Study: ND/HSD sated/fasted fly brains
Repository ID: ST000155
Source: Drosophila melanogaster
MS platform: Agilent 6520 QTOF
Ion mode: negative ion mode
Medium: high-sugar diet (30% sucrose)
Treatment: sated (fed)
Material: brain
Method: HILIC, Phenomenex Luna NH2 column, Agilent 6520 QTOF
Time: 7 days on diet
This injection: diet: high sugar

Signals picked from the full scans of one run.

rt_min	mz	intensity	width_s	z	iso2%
23.76	430.835	2.0e3	160	1	-
23.76	330.902	1.7e3	26	-	-
23.76	138.938	1.7e3	66	-	-
23.76	413.823	1.4e3	13	-	-
23.76	622.822	1.1e3	89	-	-
23.76	254.954	1.0e3	28	-	-
23.76	372.968	7.8e2	54	-	-
23.76	491.800	7.3e2	14	-	-
23.76	236.916	6.9e2	8	-	-
23.78	354.859	1.2e3	6	-	-
23.78	134.973	1.0e3	34	-	-
23.78	276.932	9.2e2	12	-	-
23.78	276.883	8.8e2	12	-	-
23.78	362.893	7.2e2	25	-	-
23.79	630.792	8.0e2	80	1	-
23.83	196.908	1.5e3	23	-	-
23.83	561.810	7.2e2	10	-	-
23.84	314.892	1.3e3	8	-	-
23.84	381.903	7.1e2	48	-	-
23.86	519.849	2.0e3	96	-	-
23.86	442.016	1.1e3	15	-	-
23.86	364.889	1.1e3	76	-	-
23.86	275.883	9.0e2	8	-	-
23.86	683.786	8.2e2	21	-	-
23.88	374.855	1.3e3	38	-	-
23.88	353.856	1.2e3	24	-	-
23.88	198.955	1.1e3	22	-	-
23.88	354.856	1.1e3	19	-	-
23.88	681.793	7.9e2	38	-	-
23.89	596.813	1.1e3	4	-	-
23.89	287.911	7.5e2	9	-	-
23.91	176.931	1.4e3	7	-	-
23.96	596.820	1.2e3	15	1	41
24.06	761.765	7.4e2	104	-	-
24.08	339.896	9.1e2	12	-	-
24.08	478.838	8.4e2	53	-	-
24.09	330.901	1.4e3	8	-	-
24.13	637.792	9.5e2	6	-	-
24.14	427.007	1.4e3	17	-	-
24.16	431.836	8.2e2	14	-	-
